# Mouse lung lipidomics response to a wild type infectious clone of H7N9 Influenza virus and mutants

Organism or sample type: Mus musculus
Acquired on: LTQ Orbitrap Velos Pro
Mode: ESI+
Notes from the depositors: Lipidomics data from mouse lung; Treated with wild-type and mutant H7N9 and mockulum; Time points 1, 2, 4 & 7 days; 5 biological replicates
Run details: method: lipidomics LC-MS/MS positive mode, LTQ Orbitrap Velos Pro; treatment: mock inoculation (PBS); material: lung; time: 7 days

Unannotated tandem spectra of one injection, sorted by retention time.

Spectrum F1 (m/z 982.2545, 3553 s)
445.0516 100
355.0393 89
371.1457 82
280.9843 56
341.0423 51
429.1138 47
267.0021 30
503.0912 22
519.2362 20
297.0070 16
963.8510 9
445.8216 9
325.1008 9
251.0777 7
281.8940 7
964.8340 6
299.0663 5
504.1331 5
248.9343 5
431.3068 4
593.1943 4
862.7338 4
222.9981 4
326.9817 4
415.1508 3
644.8315 3

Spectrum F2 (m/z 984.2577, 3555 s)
355.0897 100
447.0883 94
281.0933 85
371.2134 84
429.1378 56
341.0249 55
373.1072 51
431.1589 50
430.1390 49
282.0300 44
372.2610 43
356.1620 43
283.0515 40
966.2461 40
343.0569 39
341.9606 38
357.0943 38
521.0562 36
445.2952 29
446.2288 28
267.0454 26
505.2028 19
908.7262 13
299.0558 12
834.1613 12
467.4442 11
325.2220 11
269.0493 11

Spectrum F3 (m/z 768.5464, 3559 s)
627.6050 100
709.5968 68
725.5739 19
708.8389 5
628.2889 4
184.0285 3

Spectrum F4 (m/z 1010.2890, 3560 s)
371.1731 100
992.8922 89
355.0833 65
803.2997 60
991.9459 58
429.2112 40
281.1040 39
713.1357 37
974.6071 36
445.2412 29
639.1704 29
780.7410 28
835.6625 24
704.6088 24
756.5981 24
802.5034 23
519.2177 22
266.9318 22
677.7168 22
773.1769 20
728.4285 20
312.2889 19
954.6935 19
950.7562 19
222.9155 18
340.9941 17
785.6630 17
399.2732 16

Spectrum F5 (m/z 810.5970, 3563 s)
751.6226 100
750.9736 22
627.5946 18
184.0459 11
752.4133 6
669.6594 5

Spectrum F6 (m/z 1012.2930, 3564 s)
956.5607 100
963.1556 71
503.1769 42
955.6406 40
429.1992 37
280.9805 24
355.1117 23
900.2999 18
977.3595 13
341.0488 13
994.9565 10
993.8140 10
371.1353 10
445.1597 7
976.6056 7
358.8881 5
947.1802 4
519.2477 4
787.0403 4
592.9928 3
372.0406 3
295.1367 3
356.3317 3
389.3462 3
979.8915 3
957.3955 3
266.9275 3

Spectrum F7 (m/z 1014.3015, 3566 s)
965.2581 100
355.0653 32
503.2458 32
429.1349 30
505.1651 29
979.2407 27
431.0962 26
430.1560 17
371.0157 14
504.1167 11
416.0089 11
251.0044 9
810.9808 8
357.0640 7
281.0816 7
963.0261 7
445.1973 6
341.0316 6
519.0895 6
283.0531 6
813.9543 5
267.0527 5
282.2639 5
724.6356 5
341.9511 4
447.0295 4
726.8497 4
343.0616 4

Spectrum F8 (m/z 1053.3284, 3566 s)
429.2132 100
787.5177 71
1037.2062 67
640.3835 57
625.4096 40
1021.0560 39
824.5566 36
575.6545 36
503.1008 35
803.4274 33
914.8348 32
1018.8373 31
639.1936 31
811.7910 28
371.1816 26
855.6488 26
504.3381 25
426.3718 25
319.1021 24
1035.7213 24
641.1897 23
355.2127 23
438.2641 22
832.7068 21
725.7059 20
977.4735 19
771.3011 18
295.2437 18

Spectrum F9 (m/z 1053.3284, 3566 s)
714.2251 100
786.0406 78
846.2930 67
1035.9663 53
713.0873 48
566.1444 41
775.8531 38
890.3955 36
623.5815 32
583.5949 29
1035.0798 29
744.9139 28
790.8845 26
448.2353 25
833.6398 24
811.4657 23
743.6432 21
355.1127 21
342.7116 19
363.4414 19
808.0627 18
427.2434 18
482.3213 16
991.9221 15
669.6403 14
327.0642 14
872.4100 14
773.4821 14

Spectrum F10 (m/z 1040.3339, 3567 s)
504.0825 100
429.1206 84
503.1054 77
964.1675 69
430.1380 65
355.0397 62
356.0881 41
978.3945 41
280.9667 40
371.0848 32
341.0304 28
282.0436 27
446.1816 18
341.9867 16
266.9800 15
445.1558 15
415.1125 15
519.1719 11
962.7784 11
372.0916 10
520.2330 8
652.1545 8
1023.3550 7
725.9973 6
268.0138 4
997.9653 4
607.3373 4
742.3406 3

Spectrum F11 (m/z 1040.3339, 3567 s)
503.1521 100
429.1184 99
355.0837 69
963.2545 53
281.0140 51
977.3096 31
341.0558 31
445.1320 23
371.2166 23
962.3477 12
267.1485 8
519.2418 8
324.9837 7
248.9900 5
725.2037 5
326.9852 4
741.2338 3
502.2748 3
1022.1501 3
755.3336 3

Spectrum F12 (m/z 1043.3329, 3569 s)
504.1919 100
505.1296 89
966.4130 78
980.3182 72
430.1707 66
431.1160 63
503.2689 62
429.1451 57
281.0885 53
506.1188 51
965.7863 45
357.0862 39
355.0605 29
432.0884 29
282.0274 25
964.6602 25
341.0113 25
356.1613 23
447.1681 23
445.0450 21
371.2051 19
343.0514 19
342.1312 18
283.0926 17
268.0615 16
372.1016 15
249.1815 14
373.0632 12
